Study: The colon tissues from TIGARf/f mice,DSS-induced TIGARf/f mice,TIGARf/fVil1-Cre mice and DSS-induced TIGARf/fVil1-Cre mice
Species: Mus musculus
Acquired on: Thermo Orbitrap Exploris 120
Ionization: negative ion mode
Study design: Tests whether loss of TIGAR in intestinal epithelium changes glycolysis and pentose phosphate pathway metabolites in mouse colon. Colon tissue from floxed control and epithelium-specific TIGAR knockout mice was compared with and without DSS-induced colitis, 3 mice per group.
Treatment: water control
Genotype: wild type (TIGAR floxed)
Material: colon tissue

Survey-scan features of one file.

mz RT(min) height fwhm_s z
117.9287 0.06 7.1e5 7 -
119.0170 0.15 4.5e5 16 -
119.9470 0.18 3.5e5 2 -
117.9287 0.21 6.1e5 3 -
119.9470 0.24 3.5e5 4 -
117.9287 0.31 6.3e5 2 -
119.9470 0.34 3.5e5 4 -
117.9287 0.38 6.3e5 5 -
119.9470 0.44 3.3e5 3 -
119.9470 0.50 3.5e5 3 -
117.9287 0.51 6.3e5 2 -
119.9470 0.53 3.5e5 4 -
117.9287 0.55 6.0e5 2 -
117.9287 0.57 6.5e5 7 -
371.0042 0.67 1.7e5 1 -
266.0220 0.67 1.2e5 2 -
349.0222 0.68 9.4e5 1 1
174.0077 0.68 6.9e5 2 2
160.0103 0.68 6.6e5 2 2
305.0332 0.69 4.6e5 1 1
387.1557 0.69 1.9e5 1 -
210.0057 0.70 5.9e5 1 -
320.0439 0.70 5.3e5 1 -
194.0108 0.70 4.9e5 1 -
518.2560 0.70 1.8e5 1 -
190.0159 0.70 1.2e5 1 -
384.1819 0.70 2.3e5 1 -
145.9996 0.71 3.7e5 1 -
142.0047 0.71 2.7e5 1 -
218.0114 0.71 1.9e5 1 -
102.0098 0.71 1.5e5 3 -
385.1665 0.71 1.5e5 1 -
252.0163 0.71 1.3e5 1 -
117.9287 0.71 6.1e5 5 -
169.0155 0.71 3.4e5 2 -
169.9996 0.71 3.0e5 2 -
179.0237 0.72 5.9e5 2 -
157.9995 0.72 2.5e5 2 -
165.0204 0.72 2.4e5 3 -
118.0047 0.72 2.3e5 1 -
209.0236 0.72 1.9e5 1 -
263.0322 0.72 1.5e5 1 -
90.0097 0.73 1.9e5 2 -
269.0581 0.73 1.4e5 1 -
181.0156 0.73 1.2e5 3 -
383.0100 0.73 4.1e5 2 1
340.0040 0.73 2.3e5 2 -
489.2593 0.74 6.7e5 1 1
347.9939 0.74 2.1e5 1 -
98.9491 0.74 1.6e5 2 -
87.0035 0.74 1.4e5 1 -
187.0261 0.74 1.4e5 2 -
105.9894 0.75 2.7e5 1 -
331.9997 0.75 2.6e5 2 -
451.1793 0.75 1.8e5 2 -
239.0675 0.76 1.9e5 2 -
231.9921 0.76 2.1e5 2 -
241.0492 0.76 1.3e5 1 -
245.0316 0.77 1.6e5 1 -
445.2991 0.77 1.4e5 2 -
79.9573 0.77 1.9e5 3 -
459.2907 0.77 1.2e5 3 -
395.1008 0.77 1.1e5 1 -
285.1167 0.77 2.2e5 1 -
94.0047 0.77 1.9e5 1 -
509.3305 0.77 1.7e5 1 1
217.9763 0.77 1.3e5 1 -
363.0174 0.77 1.1e5 1 -
355.1946 0.77 1.1e5 2 -
341.1786 0.78 2.0e5 2 -
238.0371 0.78 1.2e5 1 -
117.9287 0.78 5.9e5 3 -
351.0378 0.78 3.0e5 2 -
267.0636 0.78 1.1e5 1 -
202.9657 0.79 1.9e5 2 -
485.2817 0.79 1.8e5 2 -
123.0088 0.79 1.7e5 2 -
185.0104 0.79 1.8e5 2 -
226.0370 0.79 1.2e5 1 -
115.9812 0.80 3.6e5 2 -
254.0320 0.80 1.3e5 2 -
93.0094 0.80 3.8e5 2 -
204.9812 0.80 3.5e5 1 -
183.0129 0.81 2.1e5 2 -
234.9834 0.81 1.2e5 1 -
393.9870 0.81 7.7e5 1 1
282.1347 0.81 2.6e5 1 -
376.9966 0.81 1.5e5 1 -
152.9764 0.81 1.3e5 1 -
200.9863 0.82 2.0e5 1 -
211.0361 0.82 1.7e5 2 -
439.2855 0.82 1.7e5 4 1
229.0540 0.82 1.5e5 1 -
188.9863 0.82 5.9e5 2 -
518.2674 0.83 1.4e5 1 -
479.3541 0.83 1.2e5 1 -
215.0019 0.83 5.7e5 2 -
462.2046 0.83 2.3e5 1 1
230.9968 0.84 4.8e5 3 -
465.3402 0.84 1.7e5 2 -
184.9843 0.84 1.5e5 2 -
199.0070 0.84 1.4e5 1 -
433.9795 0.84 1.3e5 1 -
349.2410 0.84 1.3e5 2 -
135.0452 0.84 1.2e5 2 -
269.0453 0.84 5.0e5 2 1
534.2623 0.84 3.1e5 2 1
230.0128 0.84 1.6e5 2 -
293.8406 0.84 1.4e5 1 -
160.0153 0.84 1.3e5 2 -
451.3237 0.84 1.2e5 1 -
297.8366 0.84 1.1e5 2 -
377.9920 0.85 6.4e5 2 1
295.8385 0.85 3.0e5 2 -
503.2293 0.85 1.3e5 2 -
355.1908 0.85 6.5e5 2 1
197.0204 0.85 5.9e5 2 -
245.0125 0.85 4.7e5 2 -
403.2129 0.85 1.5e5 2 -
259.0282 0.85 1.4e5 2 -
365.2359 0.86 2.1e5 2 -
378.1560 0.86 6.4e5 1 -
457.1846 0.86 2.3e5 1 -
400.1432 0.86 1.4e5 1 -
355.1579 0.87 8.3e5 2 -
419.2081 0.87 2.2e5 1 -
279.1636 0.87 7.4e5 2 -
323.1897 0.87 4.1e5 2 -
93.0346 0.87 2.9e5 1 -
558.2598 0.88 7.6e5 1 -
637.2886 0.88 5.5e5 2 1
391.1766 0.88 3.4e5 2 -
571.2591 0.88 3.3e5 1 -
485.0686 0.88 3.0e5 1 -
458.2586 0.88 2.4e5 1 -
118.3218 0.88 2.3e5 1 -
429.1533 0.88 2.1e5 1 -
839.1239 0.88 1.8e5 1 -
731.4591 0.88 6.7e5 1 -
479.3200 0.88 4.8e5 2 -
918.1890 0.88 2.9e5 1 -
457.2504 0.88 2.5e5 1 -
96.9604 0.88 2.4e5 2 -
563.2811 0.89 8.8e5 2 1
953.5970 0.89 7.3e5 1 1
477.3043 0.89 7.1e5 1 -
641.0903 0.89 4.6e5 2 -
116.3274 0.89 3.8e5 2 -
523.2631 0.89 3.2e5 2 -
854.1769 0.89 3.1e5 1 -
790.1648 0.89 3.0e5 2 -
645.2838 0.89 2.9e5 1 -
851.2029 0.89 2.8e5 1 -
227.9500 0.89 2.5e5 2 -
937.5793 0.89 2.5e5 2 -
255.1238 0.89 2.4e5 3 -
632.2845 0.89 2.3e5 2 -
368.2220 0.89 2.2e5 4 -
203.0740 0.89 1.9e5 2 -
635.2580 0.89 1.9e5 2 -
915.5981 0.89 7.5e5 2 1
224.0216 0.89 5.5e5 2 -
787.1898 0.89 5.3e5 1 -
120.0316 0.89 5.0e5 55 -
119.0170 0.89 4.7e5 32 -
675.1602 0.89 3.7e5 1 -
285.1345 0.89 3.3e5 1 -
363.0174 0.89 3.1e5 1 -
723.1788 0.90 6.4e5 1 -
461.2727 0.90 4.5e5 2 -
726.1527 0.90 3.9e5 1 -
290.1400 0.90 2.2e5 4 -
659.1659 0.90 8.9e5 1 -
646.3465 0.90 6.4e5 1 -
662.1404 0.90 5.6e5 1 -
346.1764 0.90 4.4e5 1 -
711.2860 0.90 3.1e5 2 -
367.2156 0.90 3.0e5 1 -
578.1382 0.90 2.7e5 1 -
525.0037 0.90 2.6e5 1 -
657.4276 0.90 2.1e5 2 -
411.3172 0.90 2.0e5 1 -
435.3586 0.90 1.4e5 1 -
595.1536 0.91 9.5e5 1 -
580.3394 0.91 7.4e5 1 -
678.2957 0.91 5.9e5 1 -
463.0114 0.91 5.5e5 1 -
549.9212 0.91 5.4e5 2 -
547.9236 0.91 5.1e5 2 -
297.0472 0.91 4.9e5 2 -
598.1276 0.91 4.9e5 1 -
484.9283 0.91 4.3e5 1 -
450.9667 0.91 4.0e5 1 -
506.8703 0.91 4.0e5 1 -
530.9335 0.91 4.0e5 1 -
544.9489 0.91 3.9e5 1 -
510.9881 0.91 3.7e5 1 -
563.9367 0.91 3.6e5 1 -
698.2868 0.91 3.5e5 1 -
561.9397 0.91 3.5e5 1 -
434.9539 0.91 3.5e5 1 -
554.3365 0.91 3.4e5 1 -
534.9278 0.91 3.3e5 1 -
551.9181 0.91 3.2e5 1 -
486.9262 0.91 3.1e5 1 -
504.8730 0.91 3.1e5 1 -
597.8976 0.91 3.0e5 1 -
452.9641 0.91 3.0e5 1 -
275.0233 0.91 2.9e5 1 -
585.8784 0.91 2.8e5 1 -
599.8945 0.91 2.8e5 1 -
703.5518 0.91 2.5e5 1 -
565.9338 0.91 2.4e5 1 -
527.3180 0.91 2.3e5 1 -
555.8504 0.91 2.0e5 1 -
631.8587 0.91 1.8e5 1 -
458.8940 0.91 9.5e5 1 -
422.9353 0.91 9.3e5 1 -
456.8968 0.91 8.9e5 1 -
424.9329 0.91 8.6e5 1 -
472.9095 0.91 8.2e5 1 1
436.9515 0.91 7.8e5 1 -
496.9723 0.91 6.8e5 1 -
535.9057 0.91 6.7e5 2 -
460.8906 0.91 6.7e5 1 -
533.9078 0.91 6.6e5 2 -
438.9482 0.91 6.2e5 1 -
470.9125 0.91 6.2e5 1 -
498.9698 0.91 6.2e5 1 -
484.9536 0.91 6.1e5 1 -
442.8810 0.91 6.1e5 1 -
482.9571 0.91 5.9e5 1 -
499.9472 0.91 5.7e5 1 -
426.9299 0.91 5.6e5 1 -
435.2029 0.91 5.2e5 1 -
501.9441 0.91 5.2e5 2 -
537.9021 0.91 5.0e5 1 -
532.9306 0.91 4.5e5 1 -
440.9460 0.91 4.4e5 1 -
485.9316 0.91 4.4e5 1 -
470.9377 0.91 4.1e5 1 -
465.0089 0.91 4.1e5 1 -
448.9955 0.91 3.9e5 1 -
569.8667 0.91 3.8e5 1 -
523.8864 0.91 3.8e5 1 -
475.3087 0.91 3.8e5 1 -
518.9149 0.91 3.6e5 1 -
454.8999 0.91 3.4e5 1 -
583.8822 0.91 3.4e5 1 -
503.9415 0.91 3.3e5 1 -
480.9601 0.91 3.2e5 1 -
450.9924 0.91 3.2e5 1 -
520.9118 0.91 3.1e5 1 -
494.9757 0.91 3.0e5 1 -
490.8576 0.91 2.9e5 1 -
515.9604 0.91 2.9e5 1 -
388.9746 0.91 2.9e5 1 -
508.8668 0.91 2.8e5 1 -
489.9254 0.91 2.8e5 1 -
567.8689 0.91 2.8e5 1 -
404.9874 0.91 2.8e5 1 -
494.8513 0.91 2.7e5 1 -
571.8631 0.91 2.7e5 1 -
500.9666 0.91 2.6e5 1 -
581.8852 0.91 2.5e5 1 -
461.0149 0.91 2.4e5 1 -
462.8885 0.91 2.2e5 1 -
469.0287 0.91 2.1e5 1 -
514.9205 0.91 1.7e5 1 -
408.9201 0.92 9.0e5 1 -
395.2434 0.92 8.1e5 3 1
410.9168 0.92 8.0e5 1 -
444.8780 0.92 6.0e5 1 -
521.8895 0.92 5.9e5 1 -
394.9044 0.92 5.1e5 1 -
396.9019 0.92 5.1e5 1 -
761.4130 0.92 5.0e5 1 -
519.8926 0.92 5.0e5 1 -
487.9287 0.92 4.7e5 1 -
233.1034 0.92 4.5e5 1 -
225.0251 0.92 4.3e5 3 -
412.9143 0.92 4.1e5 1 -
406.9231 0.92 4.1e5 1 -
471.9154 0.92 4.0e5 1 -
420.9383 0.92 3.7e5 1 -
516.9177 0.92 3.2e5 1 -
361.1864 0.92 2.9e5 2 -
358.9458 0.92 2.8e5 1 -
425.3052 0.92 2.8e5 1 -
596.3338 0.92 2.3e5 1 -
94.9905 0.92 1.7e5 1 -
116.9725 0.92 1.7e5 1 -
475.9093 0.92 1.7e5 1 -
305.0231 0.92 9.1e5 5 -
705.3163 0.92 7.2e5 2 1
159.0851 0.92 6.8e5 3 -
407.2472 0.92 6.7e5 1 -
159.0817 0.92 6.4e5 2 -
777.4076 0.92 5.9e5 1 -
553.2430 0.92 5.8e5 1 -
224.0279 0.92 3.6e5 3 -
203.0018 0.92 2.3e5 1 -
431.2462 0.93 9.5e5 1 -
179.1077 0.93 8.9e5 2 -
708.2908 0.93 7.7e5 1 -
459.2304 0.93 5.7e5 2 -
457.2628 0.93 5.0e5 1 -
93.0204 0.93 2.4e5 4 -
393.2490 0.93 9.3e5 2 -
84.8090 0.93 9.0e5 1 -
162.9824 0.93 8.8e5 1 -
110.8121 0.93 8.4e5 1 -
449.2030 0.93 6.8e5 1 -
787.3761 0.93 5.2e5 1 -
567.2848 0.93 4.8e5 1 -
560.1877 0.93 4.5e5 1 -
114.9341 0.93 4.2e5 46 -
149.0096 0.93 4.0e5 4 -
724.3218 0.93 3.7e5 1 -
299.0063 0.93 2.5e5 5 -
119.9939 0.94 7.4e5 5 -
369.2051 0.94 6.4e5 2 -
98.6121 0.94 5.9e5 1 -
623.2262 0.94 5.4e5 1 -
543.1728 0.94 4.9e5 2 -
546.2201 0.94 2.8e5 2 -
930.4606 0.94 6.9e5 1 -
231.9436 0.94 4.4e5 3 -
84.0091 0.94 4.2e5 3 -
289.1813 0.94 3.6e5 1 -
203.0740 0.94 3.2e5 2 -
219.1753 0.94 5.9e5 2 -
834.5078 0.94 3.0e5 1 -
141.0134 0.94 2.6e5 8 -
402.2314 0.95 8.2e5 1 -
117.9287 0.95 7.9e5 33 -
297.1859 0.95 6.1e5 2 -
401.2000 0.95 5.9e5 1 -
868.5105 0.95 3.9e5 2 -
816.5536 0.95 3.7e5 1 -
519.2448 0.95 9.8e5 1 1
283.1704 0.95 9.5e5 1 -
495.1726 0.95 9.3e5 1 -
182.0095 0.95 7.5e5 4 -
353.2142 0.95 6.9e5 3 -
373.0448 0.95 5.6e5 1 -
555.2221 0.95 5.2e5 1 -
844.5106 0.95 4.7e5 1 1
279.1271 0.95 4.5e5 1 -
784.4917 0.95 4.3e5 2 -
377.2179 0.95 3.1e5 1 -
469.0291 0.95 1.9e5 1 -
498.3546 0.96 8.4e5 3 -
216.8804 0.96 6.2e5 3 -
760.4916 0.96 5.7e5 2 -
827.1823 0.96 5.5e5 1 -
124.9993 0.96 5.4e5 1 -
119.0170 0.96 5.3e5 12 -
134.8947 0.96 5.1e5 6 -
172.9579 0.96 4.7e5 2 -
470.3230 0.96 4.5e5 5 -
475.2620 0.96 4.5e5 1 -
209.0203 0.96 4.1e5 1 -
218.8766 0.96 3.6e5 1 -
255.0207 0.96 3.4e5 1 -
84.7237 0.96 2.9e5 2 -
217.9605 0.96 2.5e5 1 -
94.9807 0.96 2.3e5 1 -
212.0750 0.96 1.8e5 1 -
218.0065 0.96 1.7e5 1 -
457.2261 0.96 6.5e5 2 -
203.0020 0.96 6.0e5 1 -
794.5702 0.96 4.9e5 2 1
768.5531 0.96 4.5e5 3 -
796.5856 0.96 3.6e5 2 -
190.8593 0.96 3.2e5 1 -
467.3487 0.96 2.8e5 1 -
478.3648 0.96 2.0e5 1 -
431.2596 0.97 8.5e5 1 -
388.1550 0.97 5.6e5 1 -
235.1704 0.97 5.6e5 1 -
315.1822 0.97 3.8e5 2 -
734.4764 0.97 3.4e5 1 -
89.0244 0.97 3.4e5 5 -
415.2304 0.97 3.3e5 1 -
754.5388 0.97 3.3e5 1 -
161.9136 0.97 1.7e5 1 -
736.4917 0.97 9.1e5 2 -
424.1773 0.97 7.5e5 2 -
167.8776 0.97 6.6e5 3 -
263.1654 0.97 6.5e5 1 -
169.8774 0.97 6.0e5 3 -
395.2437 0.97 5.6e5 1 -
596.5257 0.97 5.5e5 2 -
82.2810 0.97 4.0e5 3 -
215.0020 0.97 3.4e5 2 -
509.3305 0.97 3.3e5 3 -
390.2393 0.97 3.1e5 1 -
318.2209 0.97 2.8e5 1 -
144.8663 0.97 2.8e5 3 -
